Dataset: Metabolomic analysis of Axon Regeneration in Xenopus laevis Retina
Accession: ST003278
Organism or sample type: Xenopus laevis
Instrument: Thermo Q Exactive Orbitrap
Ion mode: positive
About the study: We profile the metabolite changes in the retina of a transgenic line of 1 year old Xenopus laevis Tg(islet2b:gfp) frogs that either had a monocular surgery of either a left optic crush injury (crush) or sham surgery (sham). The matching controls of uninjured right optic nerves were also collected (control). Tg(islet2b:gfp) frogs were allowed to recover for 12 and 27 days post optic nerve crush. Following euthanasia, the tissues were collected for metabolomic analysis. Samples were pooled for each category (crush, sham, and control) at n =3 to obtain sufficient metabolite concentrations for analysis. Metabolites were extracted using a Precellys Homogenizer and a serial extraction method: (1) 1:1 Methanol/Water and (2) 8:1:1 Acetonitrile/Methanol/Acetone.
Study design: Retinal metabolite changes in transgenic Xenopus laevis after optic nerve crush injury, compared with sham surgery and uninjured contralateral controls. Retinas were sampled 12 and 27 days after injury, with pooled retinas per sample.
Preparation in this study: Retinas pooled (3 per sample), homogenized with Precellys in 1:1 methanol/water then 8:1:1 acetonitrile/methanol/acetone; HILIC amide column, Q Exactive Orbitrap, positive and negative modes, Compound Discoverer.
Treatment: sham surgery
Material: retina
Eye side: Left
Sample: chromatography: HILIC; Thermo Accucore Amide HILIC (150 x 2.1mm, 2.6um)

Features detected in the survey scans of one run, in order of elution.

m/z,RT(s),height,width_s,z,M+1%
278.1165,139,1.9e5,7,-,-
389.2497,139,1.9e5,7,-,-
484.2503,139,1.8e5,4,-,-
429.2603,139,1.6e5,6,-,-
609.3863,139,1.5e5,6,-,-
286.3305,139,1.5e5,8,-,-
653.4125,139,1.5e5,6,-,-
358.2575,139,1.5e5,3,-,-
362.3041,139,1.5e5,3,-,-
271.3180,139,1.4e5,3,-,-
613.3698,139,1.4e5,7,-,-
220.2053,142,2.1e6,4,-,-
233.0778,142,2.0e6,5,-,-
608.3828,142,2.0e6,4,-,-
302.2831,142,2.0e6,6,-,-
313.1974,142,2.0e6,5,-,-
172.1690,142,2.0e6,5,-,-
460.2675,142,2.0e6,5,-,-
87.0920,142,1.9e6,4,-,-
541.2603,142,1.9e6,5,-,-
272.2938,142,1.9e6,5,-,-
84.0641,142,1.9e6,4,-,-
220.0896,142,1.9e6,5,-,-
158.1535,142,1.9e6,5,-,-
372.2577,142,1.9e6,5,-,-
106.0652,142,1.9e6,7,-,-
481.2603,142,1.8e6,5,-,-
215.1248,142,1.8e6,5,-,-
400.3043,142,1.8e6,5,-,-
387.0858,142,1.8e6,5,-,-
472.3616,142,1.7e6,5,-,-
434.2652,142,1.7e6,4,-,-
71.0820,142,1.7e6,4,-,-
581.3640,142,1.7e6,4,-,-
375.1952,142,1.7e6,8,-,-
122.0963,142,1.7e6,5,-,-
228.2314,142,1.7e6,5,-,-
155.1538,142,1.6e6,6,-,-
254.2833,142,1.6e6,8,-,-
370.3666,142,1.6e6,5,-,-
499.2205,142,1.6e6,5,-,-
482.4032,142,1.6e6,5,-,-
752.5133,142,1.6e6,5,1,52
571.2989,142,1.6e6,5,-,-
786.4739,142,1.6e6,5,1,48
589.2696,142,1.6e6,7,-,-
148.0963,142,1.5e6,4,-,-
625.3902,142,1.5e6,5,-,-
141.1018,142,1.5e6,9,-,-
240.9663,142,1.5e6,4,-,-
200.2366,142,1.5e6,5,-,-
111.0553,142,1.5e6,6,-,-
136.1117,142,1.4e6,7,-,-
186.1846,142,1.4e6,6,-,-
173.1068,142,1.4e6,6,-,-
119.0853,142,1.4e6,7,-,-
405.0518,142,1.4e6,5,-,-
177.0653,142,1.4e6,4,-,-
729.4164,142,1.4e6,5,-,-
495.0888,142,1.4e6,5,-,-
763.3773,142,1.4e6,7,-,-
356.3146,142,1.3e6,5,-,-
652.4089,142,1.3e6,5,-,-
465.2598,142,1.3e6,6,-,-
479.0940,142,1.3e6,6,-,-
483.1634,142,1.3e6,5,-,-
615.3251,142,1.3e6,5,-,-
585.2865,142,1.3e6,6,-,-
525.2865,142,1.3e6,5,-,-
230.2470,142,1.3e6,6,-,-
659.3511,142,1.3e6,5,-,-
405.2596,142,1.2e6,6,-,-
140.0678,142,1.2e6,5,-,-
134.0959,142,1.2e6,8,-,-
277.0768,142,1.2e6,8,-,-
296.2422,142,1.2e6,5,-,-
391.1920,142,1.2e6,5,-,-
172.1326,142,1.2e6,8,-,-
438.3772,142,1.2e6,5,-,-
283.1741,142,1.2e6,5,-,-
376.3562,142,1.2e6,5,-,-
193.1331,142,1.2e6,5,-,-
340.3561,142,1.2e6,5,-,-
796.5393,142,1.2e6,5,-,-
506.3229,142,1.1e6,6,-,-
97.0399,142,1.1e6,6,-,-
390.3351,142,1.1e6,5,-,-
90.0916,142,1.1e6,5,-,-
334.2861,142,1.1e6,5,-,-
468.3879,142,1.1e6,5,-,-
232.2053,142,1.1e6,4,-,-
165.1381,142,1.1e6,8,-,-
286.3093,142,1.1e6,6,-,-
276.2679,142,1.1e6,5,-,-
516.3877,142,1.1e6,6,-,-
830.4999,142,1.1e6,5,-,-
429.3712,142,1.0e6,5,-,-
424.3619,142,1.0e6,6,-,-
327.1325,142,1.0e6,5,-,-
222.1693,142,1.0e6,4,-,-
